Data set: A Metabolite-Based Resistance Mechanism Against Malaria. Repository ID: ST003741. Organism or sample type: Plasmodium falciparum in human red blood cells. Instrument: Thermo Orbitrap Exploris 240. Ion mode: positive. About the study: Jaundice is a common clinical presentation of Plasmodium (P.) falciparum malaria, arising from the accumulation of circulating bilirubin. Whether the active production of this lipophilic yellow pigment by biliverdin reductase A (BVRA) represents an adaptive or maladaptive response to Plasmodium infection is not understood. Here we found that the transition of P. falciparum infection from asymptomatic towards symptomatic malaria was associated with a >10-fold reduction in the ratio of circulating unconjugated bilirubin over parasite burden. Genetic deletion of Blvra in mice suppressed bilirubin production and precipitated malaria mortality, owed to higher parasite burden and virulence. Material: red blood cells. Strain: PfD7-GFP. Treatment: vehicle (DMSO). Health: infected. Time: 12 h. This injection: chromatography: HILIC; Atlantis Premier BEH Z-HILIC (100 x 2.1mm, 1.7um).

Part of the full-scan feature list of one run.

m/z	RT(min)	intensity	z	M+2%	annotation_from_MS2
74.0963	3.04	9.7e5	-	-
247.1438	3.08	6.3e6	1	1	Hypaphorine, C14H18N2O2 [M+H]+
263.1387	3.08	1.8e6	1	-	C14H19N2O3+
188.0703	3.08	6.3e5	-	-
68.4644	3.13	9.6e5	-	-
79.0211	3.16	2.6e6	-	-
684.1632	3.16	6.3e5	1	-
68.4644	3.18	1.0e6	-	-
68.4644	3.27	8.2e5	-	-
218.1384	3.28	4.8e6	1	1
79.0211	3.28	2.3e6	-	-
74.0963	3.39	1.0e6	-	-
104.1068	3.39	9.5e5	-	-	Choline, C5H14NO [M]+
79.0211	3.44	2.1e6	-	-
104.1068	3.50	3.0e7	1	-	C5H14NO [M]+
79.0210	3.50	1.9e6	-	-
104.1068	3.53	4.4e7	1	-	C5H14NO [M]+
104.1068	3.62	9.5e7	1	-	C5H14NO [M]+
104.1067	3.67	8.9e7	1	-	C5H14NO [M]+
104.1069	3.68	8.8e7	1	-	C5H14NO+
79.0211	3.68	1.5e6	-	-
148.1138	3.72	5.7e5	1	-
104.1068	3.73	1.0e8	1	-	C5H14NO [M]+
79.0211	3.75	1.6e6	-	-
104.1092	3.76	7.3e5	-	-
60.0443	3.78	9.1e5	-	-
105.1104	3.82	3.5e6	-	-
74.0963	3.82	8.6e5	-	-
60.0443	3.87	9.0e5	-	-
74.0963	3.89	1.1e6	-	-
79.0211	3.92	1.4e6	-	-
79.0210	3.95	1.4e6	-	-
160.1330	4.09	1.2e7	1	-	C8H18NO2+
74.0963	4.17	1.1e6	-	-
160.1330	4.20	1.6e7	1	-	C8H18NO2+
90.0911	4.52	8.7e5	1	-	C4H12NO+
90.0911	4.58	9.1e5	1	-	C4H12NO+
79.0210	4.60	9.1e5	-	-
120.0806	4.65	1.8e6	-	-	C8H10N+
132.1017	4.69	5.2e6	1	-
120.0806	4.77	4.2e6	-	-	C8H10N+
60.0443	4.77	5.8e5	-	-
166.0860	4.78	3.4e7	-	-	C9H12NO2+
204.1227	4.78	9.3e6	-	-	Acetylcarnitine, C9H17NO4 [M+H]+
172.1061	4.78	6.1e6	1	-
174.0383	4.78	8.7e5	-	-
79.0210	4.80	8.4e5	-	-
781.2543	4.88	2.5e6	1	-
174.0383	4.88	1.0e6	1	-
79.0211	4.88	7.7e5	-	-
86.0962	4.89	3.5e6	-	-	C5H12N+
190.0123	4.89	2.6e6	1	8
152.0565	4.89	1.6e6	1	-	guanine, C5H5N5O [M+H]+
167.0893	4.91	4.6e6	1	-
132.1017	4.92	3.2e7	-	-
172.1061	4.92	8.2e6	1	-
126.1007	4.92	8.1e5	-	-
132.1017	4.94	4.5e7	-	-
166.0860	4.94	4.4e7	1	1	C9H12NO2+
120.0806	4.94	6.2e6	1	1	C8H10N+
139.1188	4.94	1.9e6	-	-
79.0210	4.94	7.4e5	-	-
86.0962	4.95	4.9e6	-	-	C5H12N+
79.0210	4.97	7.2e5	-	-
152.0565	4.98	1.1e6	-	-
224.1278	5.00	2.5e6	-	-	C12H18NO3+
86.0962	5.03	7.0e6	1	-	C5H12N+
132.1017	5.08	7.1e7	-	-
204.1227	5.08	3.5e7	1	-	Acetylcarnitine, C9H17NO4 [M+H]+
86.0963	5.08	7.7e6	-	-	C5H12N+
86.0963	5.11	8.7e6	-	-	C5H12N+
132.1017	5.14	7.7e7	1	-
139.1188	5.14	4.3e6	-	-
747.2701	5.15	3.7e6	1	12
79.0211	5.15	6.6e5	-	-
132.0988	5.17	5.9e5	-	-
133.1050	5.19	5.1e6	1	-
132.1042	5.20	6.0e5	-	-
86.0963	5.22	7.9e6	1	-	C5H12N+
86.0962	5.25	7.0e6	-	-	C5H12N+
262.1646	5.31	4.0e6	1	1	CAR 5:0;O, C12H23NO5 [M+H]+
74.0963	5.37	6.5e5	-	-
172.1329	5.37	5.9e5	1	-	C9H18NO2+
144.1017	5.40	9.5e6	-	-
86.0962	5.43	3.3e6	-	-	C5H12N+
292.1322	5.43	7.5e5	-	-
74.0963	5.43	6.3e5	-	-
144.1017	5.46	2.5e7	-	-
86.0962	5.51	3.9e6	-	-	C5H12N+
132.1017	5.60	4.1e7	1	-
144.1017	5.60	3.9e7	-	-
86.0962	5.60	6.3e6	1	-	C5H12N+
139.1189	5.60	4.1e6	-	-
221.0918	5.65	7.9e6	1	1
139.1189	5.65	3.9e6	-	-
202.1547	5.65	1.1e6	-	-
287.1961	5.66	9.5e5	1	-
86.0963	5.68	6.2e6	1	-	C5H12N+
145.1050	5.68	3.5e6	1	-
176.1278	5.68	6.1e5	-	-	C8H18NO3+
265.1114	5.71	1.2e7	1	4	Thiamine, C12H17N4OS [M]+
144.1017	5.72	5.1e7	1	-
145.1050	5.72	3.9e6	1	-
182.0575	5.72	7.3e5	1	10
144.1017	5.75	4.8e7	1	-
132.1016	5.75	8.6e6	1	-
118.0861	5.79	1.8e6	1	-
176.1279	5.83	1.6e6	1	-	C8H18NO3+
354.1169	5.88	2.1e6	1	1
205.0969	5.92	5.5e6	1	1	Tryptophan, C11H12N2O2 [M+H]+
188.0703	5.92	3.0e6	1	-
118.0861	5.94	5.2e7	1	-
118.0861	6.03	6.9e7	1	-
144.1017	6.05	1.3e6	-	-
118.0860	6.06	7.8e7	1	-
229.1543	6.06	6.1e6	1	1	C11H21N2O3+
119.0892	6.06	4.2e6	1	-
316.1610	6.06	3.2e6	1	1
176.1391	6.06	1.5e6	1	-	C7H18N3O2+
74.0963	6.06	1.0e6	-	-
338.1430	6.06	8.2e5	1	-	C12H21N5NaO5+
235.1649	6.08	1.8e6	1	2
118.0891	6.09	5.9e5	-	-
118.0839	6.11	9.4e5	-	-
74.0963	6.12	1.0e6	-	-
118.0833	6.12	8.6e5	-	-
162.1234	6.12	8.5e5	1	-
74.0963	6.17	1.3e6	-	-
111.0915	6.17	6.5e5	-	-	C6H11N2+
188.1278	6.22	4.8e6	1	1	C9H18NO3+
179.0045	6.22	5.9e5	1	-
74.0963	6.23	1.3e6	-	-
132.1017	6.23	7.9e5	-	-	C6H14NO2+
150.0581	6.28	2.9e6	1	5	Methionine, C5H11NO2S [M+H]+
248.1488	6.28	9.8e5	1	-	CAR 4:0;O, C11H21NO5 [M+H]+
74.0963	6.29	1.8e6	-	-
156.0719	6.29	1.4e6	-	-
146.1173	6.31	2.2e6	1	-
176.1278	6.32	2.7e6	1	1	C8H18NO3+
146.1174	6.36	1.6e7	1	-	C7H16NO2+
150.1122	6.36	6.5e5	1	-
146.1174	6.42	2.7e7	1	-	C7H16NO2+
147.1206	6.43	2.1e6	1	-
74.0963	6.45	2.2e6	-	-
74.0963	6.51	2.2e6	-	-
146.0922	6.63	1.2e6	1	-	C5H12N3O2+
111.0915	6.63	8.5e5	-	-	C6H11N2+
74.0963	6.68	3.0e6	1	-
241.1544	6.71	1.0e7	1	-	C12H21N2O3+
176.1279	6.73	9.4e6	1	1	C8H18NO3+
130.0861	6.74	1.8e6	-	-	C6H12NO2+
72.0807	6.74	9.0e5	-	-
130.0860	6.79	1.1e7	-	-
118.0861	6.80	1.5e7	-	-	C5H12NO2+
123.1028	6.83	1.3e6	-	-
272.1060	6.85	6.0e5	1	-	C11H18N3O3S+
118.0860	6.86	2.0e7	1	-	C5H12NO2+
72.0806	6.86	4.3e6	-	-
123.1028	6.90	1.8e6	-	-
130.0860	6.93	2.4e7	1	-
131.0893	6.93	1.5e6	1	-
84.0806	6.93	6.7e5	1	-	C5H10N+
182.0784	6.93	5.8e5	1	-	C7H13NNaO3+
119.0894	6.94	1.1e6	1	-
198.0524	6.94	8.9e5	1	7
161.0999	6.96	7.6e5	1	-
160.0965	6.97	9.2e6	1	1
116.0704	6.97	1.8e6	-	-
182.0784	6.97	6.4e5	-	-	C7H13NNaO3+
203.1387	7.02	1.8e7	1	1
204.1420	7.02	1.8e6	1	-
121.0871	7.02	1.2e6	-	-
74.0963	7.03	3.3e6	1	-
111.0915	7.03	7.9e5	-	-	C6H11N2+
121.0871	7.05	3.2e6	-	-
117.0737	7.05	1.6e6	-	-
70.0650	7.06	2.3e6	-	-
74.0963	7.08	3.2e6	-	-
116.0704	7.09	3.6e7	-	-
121.0871	7.11	6.3e6	-	-
174.1122	7.11	3.0e6	1	1	C8H16NO3+
116.0704	7.14	5.4e7	1	-
70.0650	7.16	3.2e6	1	-
117.0737	7.16	3.0e6	1	-
162.1122	7.23	3.1e6	-	-	C7H16NO3+
74.0963	7.30	4.4e6	-	-
74.0963	7.31	4.5e6	-	-
111.0915	7.33	9.6e5	-	-	C6H11N2+
162.1122	7.34	1.1e7	1	1
74.0963	7.34	4.9e6	-	-
255.0972	7.34	7.1e5	1	-	C11H15N2O5+
163.1156	7.36	8.8e5	1	-
84.9110	7.41	1.6e6	-	-
111.0915	7.41	9.1e5	1	-	C6H11N2+
86.9084	7.42	6.8e5	-	-
74.0963	7.45	5.4e6	1	-
84.9110	7.45	1.8e6	-	-
229.1543	7.50	2.2e7	1	-
162.1122	7.50	2.0e7	1	1	C7H16NO3+
163.1155	7.50	1.7e6	1	-
